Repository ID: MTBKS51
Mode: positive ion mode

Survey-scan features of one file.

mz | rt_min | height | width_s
585.495 | 17.73 | 1.3e2 | 20
509.471 | 17.73 | 1.2e2 | 29
543.448 | 17.73 | 1.2e2 | 19
454.385 | 17.74 | 2.0e2 | 4
531.436 | 17.74 | 1.8e2 | 4
573.481 | 17.74 | 1.7e2 | 9
562.523 | 17.74 | 1.6e2 | 13
615.505 | 17.74 | 1.4e2 | 5
634.622 | 17.74 | 1.4e2 | 10
465.412 | 17.74 | 1.3e2 | 11
594.588 | 17.75 | 1.7e2 | 22
700.549 | 17.75 | 1.7e2 | 4
538.523 | 17.75 | 1.6e2 | 6
588.537 | 17.75 | 1.4e2 | 23
519.457 | 17.75 | 1.3e2 | 6
602.554 | 17.75 | 1.3e2 | 8
438.385 | 17.75 | 1.3e2 | 20
479.424 | 17.75 | 1.2e2 | 10
498.404 | 17.76 | 1.9e2 | 11
489.382 | 17.76 | 1.8e2 | 4
699.532 | 17.76 | 1.7e2 | 3
580.571 | 17.76 | 1.7e2 | 13
542.437 | 17.76 | 1.5e2 | 21
503.419 | 17.76 | 1.4e2 | 6
528.418 | 17.77 | 2.5e2 | 76
578.560 | 17.77 | 1.8e2 | 8
620.603 | 17.77 | 1.6e2 | 4
574.518 | 17.77 | 1.5e2 | 10
579.530 | 17.77 | 1.5e2 | 4
564.544 | 17.78 | 1.8e2 | 4
529.429 | 17.78 | 1.7e2 | 7
608.605 | 17.78 | 1.6e2 | 14
535.489 | 17.78 | 1.4e2 | 8
524.498 | 17.78 | 1.6e2 | 3
505.440 | 17.78 | 1.3e2 | 25
494.454 | 17.78 | 1.2e2 | 3
146.981 | 17.79 | 3.8e2 | 15
527.852 | 17.79 | 2.3e2 | 4
486.824 | 17.80 | 3.9e2 | 4
527.847 | 17.80 | 2.8e2 | 6
490.816 | 17.81 | 1.4e3 | 2
308.879 | 17.81 | 7.1e2 | 3
449.792 | 17.81 | 7.0e2 | 2
334.878 | 17.81 | 6.3e2 | 2
467.803 | 17.81 | 6.2e2 | 2
139.988 | 17.81 | 5.6e2 | 2
494.813 | 17.81 | 3.3e2 | 2
342.875 | 17.81 | 2.3e2 | 2
451.797 | 17.81 | 1.7e2 | 2
338.873 | 17.82 | 8.1e2 | 3
190.979 | 17.82 | 7.0e2 | 3
102.508 | 17.82 | 6.8e2 | 2
139.926 | 17.82 | 5.7e2 | 4
336.876 | 17.82 | 4.8e2 | 2
103.508 | 17.82 | 4.4e2 | 2
112.017 | 17.82 | 4.1e2 | 3
192.979 | 17.82 | 3.9e2 | 2
152.954 | 17.82 | 3.4e2 | 3
104.508 | 17.82 | 3.2e2 | 2
287.858 | 17.82 | 3.0e2 | 3
171.988 | 17.82 | 2.9e2 | 2
109.963 | 17.82 | 2.2e2 | 2
140.999 | 17.82 | 2.0e2 | 3
104.011 | 17.82 | 1.3e2 | 2
111.017 | 17.83 | 7.7e2 | 3
141.922 | 17.83 | 6.8e2 | 3
180.952 | 17.83 | 6.1e2 | 3
121.960 | 17.83 | 4.0e2 | 2
184.951 | 17.83 | 3.5e2 | 2
145.924 | 17.83 | 2.0e2 | 3
223.990 | 17.83 | 2.4e2 | 3
241.886 | 17.83 | 1.6e2 | 6
172.956 | 17.84 | 6.6e2 | 3
131.931 | 17.84 | 3.7e2 | 3
144.983 | 17.84 | 3.6e2 | 3
284.836 | 17.84 | 1.5e2 | 2
158.005 | 17.86 | 1.3e2 | 12
285.860 | 17.88 | 1.4e2 | 2
153.954 | 17.89 | 1.8e2 | 11
149.954 | 17.89 | 3.5e2 | 11
303.884 | 17.89 | 1.5e2 | 11
158.961 | 17.91 | 6.7e2 | 18
110.018 | 17.91 | 4.1e2 | 15
295.884 | 17.91 | 2.0e2 | 9
111.979 | 17.92 | 2.0e2 | 8
299.894 | 17.94 | 1.6e2 | 11
139.967 | 17.94 | 1.4e2 | 22
130.967 | 17.94 | 3.8e2 | 18
128.953 | 17.94 | 2.6e2 | 19
154.990 | 17.95 | 4.5e2 | 17
297.882 | 17.95 | 1.2e2 | 8
258.885 | 17.96 | 3.3e2 | 9
159.970 | 17.98 | 1.6e2 | 20
111.974 | 18.00 | 1.9e2 | 12
113.960 | 18.00 | 8.2e2 | 29
287.888 | 18.00 | 3.8e2 | 12
142.964 | 18.01 | 1.3e2 | 18
141.955 | 18.03 | 9.1e2 | 35
363.791 | 18.05 | 1.3e2 | 14
246.863 | 18.05 | 2.6e2 | 19
